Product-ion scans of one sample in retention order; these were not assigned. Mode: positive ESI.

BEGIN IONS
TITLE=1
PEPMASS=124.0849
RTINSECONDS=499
83.0643 1
115.9659 1
116.9717 1
124.0869 100
END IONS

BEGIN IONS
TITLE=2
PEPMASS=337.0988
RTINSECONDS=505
81.0699 74
145.0980 63
149.1308 46
170.1584 100
187.1467 43
198.1308 70
222.8714 39
237.2191 35
256.2663 35
269.0819 43
284.2742 59
321.3158 48
335.1761 91
END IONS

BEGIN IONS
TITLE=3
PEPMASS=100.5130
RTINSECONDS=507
76.9331 49
88.0053 63
92.9504 78
97.0101 68
98.0096 100
END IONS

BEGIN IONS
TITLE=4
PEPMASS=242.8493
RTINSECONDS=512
85.1060 100
106.9524 40
163.1000 38
181.0713 51
184.8854 83
201.0159 32
213.9818 25
217.1287 27
219.0016 38
221.1137 44
225.0218 37
228.8905 46
233.8967 29
239.8779 48
END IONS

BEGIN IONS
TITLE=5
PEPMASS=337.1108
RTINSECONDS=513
83.0778 68
97.1039 73
132.9890 57
184.8895 73
249.1800 70
268.8122 46
269.8641 57
279.2169 100
299.1104 43
304.3116 57
335.1731 51
335.2147 46
END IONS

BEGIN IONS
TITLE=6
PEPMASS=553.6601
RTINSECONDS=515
90.9761 11
107.9712 9
184.8871 21
190.8659 9
190.8981 30
206.8881 10
207.0273 8
211.1652 9
241.0568 9
260.8443 8
283.2706 9
295.2639 9
298.3424 12
340.7743 15
342.7824 23
350.1329 9
352.8121 14
384.7385 9
385.7349 16
386.1406 9
386.7496 8
389.2596 8
402.7185 12
410.7489 8
414.0001 10
420.8120 8
446.7179 11
495.2262 9
497.2870 10
528.1165 8
533.9882 8
550.6268 100
551.5165 12
551.5834 23
551.6351 69
551.7172 20
END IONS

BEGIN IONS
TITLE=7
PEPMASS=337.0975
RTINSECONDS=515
82.9481 60
97.1030 62
135.0013 57
157.0972 45
169.0639 50
184.8955 38
189.0328 48
210.8878 64
269.8604 50
277.2962 57
291.2395 60
294.1511 52
295.2115 48
296.3200 48
310.2308 48
321.3014 100
322.3142 43
335.2194 38
END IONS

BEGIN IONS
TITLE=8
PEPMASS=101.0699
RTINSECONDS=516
97.5085 12
98.0077 7
101.0709 100
END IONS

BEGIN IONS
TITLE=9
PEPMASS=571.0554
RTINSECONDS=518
80.9491 6
99.0829 6
116.0812 5
140.0634 8
148.9282 7
170.0315 8
186.1232 7
190.8902 6
206.9001 4
217.0013 7
242.8455 6
284.3029 7
300.9562 10
308.9662 8
309.1189 5
336.9266 5
337.0748 5
345.2338 8
346.7933 5
352.7637 4
370.8051 6
398.8362 5
399.1361 4
400.7169 6
402.1775 6
404.9038 5
423.7675 5
432.9915 6
437.7841 8
447.8190 5
495.5185 6
568.3591 11
568.5228 5
568.8965 8
571.0546 100
END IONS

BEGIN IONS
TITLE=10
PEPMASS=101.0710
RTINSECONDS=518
100.0772 6
100.1114 12
100.8350 6
101.0720 100
END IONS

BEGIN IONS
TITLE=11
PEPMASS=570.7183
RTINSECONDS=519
84.1192 14
140.0683 6
162.9032 8
162.9959 10
175.1263 7
185.8924 6
186.1260 12
191.0059 6
192.9021 6
200.9556 7
215.1452 9
224.9704 9
226.9502 6
242.8578 6
247.8420 8
252.8761 7
265.1645 10
268.1180 7
284.8049 9
285.8137 8
294.0912 7
299.8616 8
334.8146 7
336.8987 7
338.3133 7
342.7698 6
353.8007 9
362.9953 6
401.7657 6
403.7434 8
512.7461 7
524.7536 9
527.3011 8
568.5758 12
568.6317 9
570.7153 100
END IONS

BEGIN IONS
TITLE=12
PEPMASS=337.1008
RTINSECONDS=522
83.0859 69
135.1157 56
184.8889 67
200.8653 100
205.0834 72
221.0716 44
242.8431 53
267.1093 78
267.1987 75
296.3378 47
303.2999 53
321.3182 44
335.2100 86
END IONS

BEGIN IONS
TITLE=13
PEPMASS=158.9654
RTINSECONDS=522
90.9789 100
99.0826 7
117.9335 6
123.1177 7
132.0516 9
158.9641 8
END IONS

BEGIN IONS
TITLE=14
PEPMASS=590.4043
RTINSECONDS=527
82.9479 6
90.9751 8
118.0948 6
184.8906 8
190.8982 7
215.1236 8
226.9559 5
242.8467 6
258.9929 7
282.9822 5
284.8119 9
302.2048 5
302.8218 15
310.3142 7
336.2504 6
343.7643 7
352.8145 8
352.8943 7
384.7603 12
385.7690 5
422.9669 6
423.7579 6
424.8175 7
478.7401 9
479.0284 5
486.8141 5
587.0630 6
587.5461 100
588.3716 12
588.5488 36
590.3998 70
END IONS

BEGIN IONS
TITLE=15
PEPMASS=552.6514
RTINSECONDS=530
80.9482 16
136.0513 4
180.9124 3
184.8899 9
215.0880 5
216.9199 6
220.0624 5
226.9595 3
231.0533 4
249.0926 6
268.8151 5
282.2901 6
282.8205 5
284.8155 9
298.2507 6
298.3477 3
300.9680 4
334.3390 4
342.7695 15
352.8040 8
384.7425 5
403.7465 5
414.7488 5
437.7899 5
446.6836 6
447.7152 4
485.1717 6
503.7349 4
504.6893 7
531.5117 4
536.5267 5
549.8123 4
550.2133 4
550.5392 6
550.6283 100
550.7261 6
END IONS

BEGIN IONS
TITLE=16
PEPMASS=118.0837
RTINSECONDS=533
76.9350 10
102.0513 3
112.9466 3
118.0852 100
END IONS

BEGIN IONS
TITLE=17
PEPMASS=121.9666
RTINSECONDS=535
101.0127 8
104.9624 5
121.9656 100
END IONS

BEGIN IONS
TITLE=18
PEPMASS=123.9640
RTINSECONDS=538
83.0611 100
84.0591 35
97.1037 28
107.0597 41
123.9632 91
END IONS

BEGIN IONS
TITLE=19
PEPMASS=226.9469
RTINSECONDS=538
83.0874 6
86.0614 5
90.9774 100
114.9747 6
117.9625 5
119.9765 5
140.9836 5
142.0873 4
143.9568 5
158.9617 46
163.9632 14
179.9819 9
182.0857 8
185.9932 5
202.9662 6
210.0962 6
211.1669 8
END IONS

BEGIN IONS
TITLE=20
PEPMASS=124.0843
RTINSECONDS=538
78.1096 1
83.0624 3
102.9582 1
102.9707 1
106.0664 1
107.0634 1
124.0863 100
END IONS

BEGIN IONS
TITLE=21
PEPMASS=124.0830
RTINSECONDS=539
83.0624 3
115.9627 1
116.9712 1
124.0865 100
END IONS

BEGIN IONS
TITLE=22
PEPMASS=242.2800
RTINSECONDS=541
85.1053 11
107.9697 4
173.9806 3
179.9788 7
224.1172 7
242.2818 100
END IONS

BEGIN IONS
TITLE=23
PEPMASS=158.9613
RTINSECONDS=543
90.9766 100
91.9776 6
133.0736 5
END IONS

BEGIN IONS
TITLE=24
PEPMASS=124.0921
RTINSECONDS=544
83.0565 100
107.0520 96
115.9673 96
END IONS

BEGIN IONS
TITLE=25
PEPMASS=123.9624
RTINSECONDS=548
75.0395 20
83.0614 25
123.9639 100
END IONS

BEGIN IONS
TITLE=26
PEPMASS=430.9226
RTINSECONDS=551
80.9493 5
90.9794 33
158.9419 5
158.9648 10
184.8865 19
192.0388 7
204.9835 6
226.9488 100
229.1486 6
250.8076 5
262.8459 4
263.1246 7
265.9470 7
320.8733 6
345.2328 8
355.1831 7
358.8122 8
428.3501 4
429.2384 6
429.2852 9
429.3387 6
END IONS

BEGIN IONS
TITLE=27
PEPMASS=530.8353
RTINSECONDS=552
80.9525 10
90.9768 10
140.0690 9
158.9639 36
162.9067 6
184.8910 8
190.8981 25
191.9038 6
191.9213 7
192.9038 12
198.8595 7
208.9157 12
217.0715 6
226.9484 100
252.8754 7
287.8136 7
294.9412 16
296.8902 6
297.1023 5
307.9484 7
324.0455 6
325.8155 5
326.9361 6
346.7794 5
353.8060 7
360.0117 8
362.9229 7
363.2937 5
365.0175 9
377.1707 6
389.2389 5
394.3086 7
406.9690 5
488.8842 6
505.8283 6
511.3976 6
END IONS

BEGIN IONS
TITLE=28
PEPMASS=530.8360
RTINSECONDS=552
82.9462 5
90.9797 22
98.9202 11
140.0697 6
158.9635 26
162.0117 7
184.8855 7
190.9023 11
191.9096 5
198.9968 10
201.9482 5
225.9282 5
226.9499 100
227.9524 9
228.9343 5
229.8109 5
235.0987 5
236.9003 5
284.8097 6
293.1341 7
295.8969 6
296.9676 5
296.9978 7
302.8029 5
310.7942 5
324.8023 6
326.8907 9
352.8127 14
362.9785 8
387.2473 6
393.2261 6
402.7234 5
460.0369 11
489.3735 7
514.7355 5
529.2772 8
END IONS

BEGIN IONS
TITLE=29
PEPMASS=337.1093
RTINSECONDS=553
123.1141 100
168.0453 80
200.9448 70
208.9173 60
226.9446 57
296.3246 83
321.3115 45
335.2215 100
END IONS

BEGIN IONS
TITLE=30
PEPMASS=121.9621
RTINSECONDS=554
82.0664 8
121.9655 100
END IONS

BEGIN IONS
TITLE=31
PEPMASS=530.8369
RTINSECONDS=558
80.9520 7
90.9547 7
90.9781 47
101.8745 6
147.0060 12
158.9618 45
184.8817 6
185.8904 5
190.8993 15
191.8934 11
200.9433 4
208.9124 7
210.9137 7
222.9788 4
226.8344 6
226.9475 100
227.9538 12
256.9580 5
265.0881 8
271.0559 7
284.8156 6
296.8546 4
327.0076 5
330.9221 5
337.8484 8
348.9052 6
361.0205 5
388.0463 9
394.9767 7
408.8113 5
414.7697 6
420.6896 5
420.7537 5
425.7126 5
441.7955 5
485.3067 6
END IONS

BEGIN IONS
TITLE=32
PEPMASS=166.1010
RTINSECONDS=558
84.0472 12
107.0614 10
108.0665 20
124.0560 8
124.0844 61
125.0719 6
148.0864 8
149.0672 9
164.1112 6
166.0971 100
END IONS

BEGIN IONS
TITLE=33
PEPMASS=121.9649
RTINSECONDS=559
96.0824 7
98.9335 10
113.9644 7
119.9699 6
121.9667 100
END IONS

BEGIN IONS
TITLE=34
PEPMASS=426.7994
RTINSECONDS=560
82.9469 6
90.9776 100
91.9816 5
149.0167 5
158.9714 5
162.9174 8
182.8909 4
184.8865 14
185.8932 5
188.9022 5
190.8957 14
191.8954 7
200.0311 4
212.8901 9
216.0916 6
226.9476 15
247.8855 5
256.8313 5
257.0159 4
258.8819 5
259.8837 9
260.8901 5
260.9511 4
265.0949 5
293.0522 5
311.8313 4
349.8070 4
357.2028 5
359.2252 5
378.9725 5
379.7525 4
381.3236 6
381.9019 5
382.8897 5
383.3144 4
425.2470 5
END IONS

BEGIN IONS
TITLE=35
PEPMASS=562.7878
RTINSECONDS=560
80.9490 10
90.9784 11
132.9638 8
137.0207 7
158.9636 42
173.0742 8
208.9097 7
216.9243 9
226.9498 100
227.9418 7
250.8773 8
255.0629 12
282.2755 12
293.2082 7
306.8987 9
309.0670 14
310.3107 19
326.8739 23
327.1397 8
328.3451 8
350.8105 7
352.7984 10
393.1249 7
394.8783 12
395.9073 8
448.7198 8
453.0349 9
496.3334 7
559.3714 18
559.4196 8
559.5107 22
559.8655 7
560.1084 9
560.4091 17
560.5247 12
561.1086 7
END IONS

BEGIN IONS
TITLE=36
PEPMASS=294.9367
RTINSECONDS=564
90.9778 100
91.9838 7
118.9690 8
158.9604 60
158.9981 6
159.9759 10
191.8168 6
207.1776 8
226.9119 5
226.9471 40
256.0458 8
277.0842 8
END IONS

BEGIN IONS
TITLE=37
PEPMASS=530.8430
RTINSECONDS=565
82.9470 3
90.9786 10
120.9874 2
123.0769 2
147.0161 4
148.9350 2
158.9634 25
160.9673 3
183.9475 2
185.8912 2
190.8962 5
191.8951 3
200.9533 4
216.9298 2
226.9494 100
227.9483 3
228.9557 3
276.2063 3
285.1514 3
292.9254 3
294.9324 4
296.8642 3
298.9827 2
308.8908 2
320.8619 5
325.9963 3
364.9842 2
385.0080 3
394.9111 4
396.0352 3
404.9631 3
461.2578 3
462.9789 3
488.9703 3
503.0525 4
529.2816 5
END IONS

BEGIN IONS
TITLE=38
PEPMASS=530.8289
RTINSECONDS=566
90.9782 26
132.9854 4
139.8475 5
156.0210 3
158.9618 34
162.9981 5
190.9059 7
191.8948 6
192.9404 3
200.9179 4
200.9458 4
208.9045 3
209.9089 5
217.0773 5
222.9726 5
225.8813 6
226.9487 100
227.9486 3
240.9764 5
242.1160 4
256.9675 3
270.9214 4
294.9370 4
297.2385 4
358.8069 4
359.7983 4
362.8765 3
362.9307 8
395.0147 4
409.6600 6
414.7874 5
420.9642 4
460.9214 4
463.9232 5
483.1601 4
529.0061 4
END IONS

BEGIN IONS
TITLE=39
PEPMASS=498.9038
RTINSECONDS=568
90.9770 28
101.0741 9
107.9610 7
158.0163 10
158.9626 54
161.0179 8
162.9055 8
177.0902 11
184.8902 16
190.9021 8
197.0277 7
226.9507 100
227.9573 6
238.9003 13
252.8728 16
256.9602 8
284.8164 37
294.9328 6
297.8594 11
307.0337 7
327.8510 7
327.9448 9
328.8669 11
352.8024 14
357.1370 10
362.8900 6
362.9256 39
387.8602 8
418.9891 7
430.9173 11
432.7372 7
435.2110 7
496.0766 8
496.3278 6
496.8356 10
496.9803 7
END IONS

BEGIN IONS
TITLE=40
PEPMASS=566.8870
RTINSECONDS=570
80.9491 18
90.9773 16
132.9821 17
135.0067 11
147.0099 11
148.0103 8
158.9611 14
164.0720 8
165.0160 9
184.8893 10
205.0826 7
206.9713 11
221.1558 12
226.9496 100
243.9452 7
281.2430 10
282.2770 31
309.3289 12
310.3350 16
324.8947 8
327.3394 10
328.8918 8
347.1057 8
362.8707 10
362.9260 22
406.1053 13
429.1033 8
432.8362 8
432.9573 12
435.1368 8
438.9246 9
498.9378 8
498.9871 9
499.8638 10
564.6199 11
564.6443 11
END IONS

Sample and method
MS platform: impact
Method: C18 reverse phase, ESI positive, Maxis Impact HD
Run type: blank
Study: Malawi Legume Study
Tags: Stool, metabolomics
MassIVE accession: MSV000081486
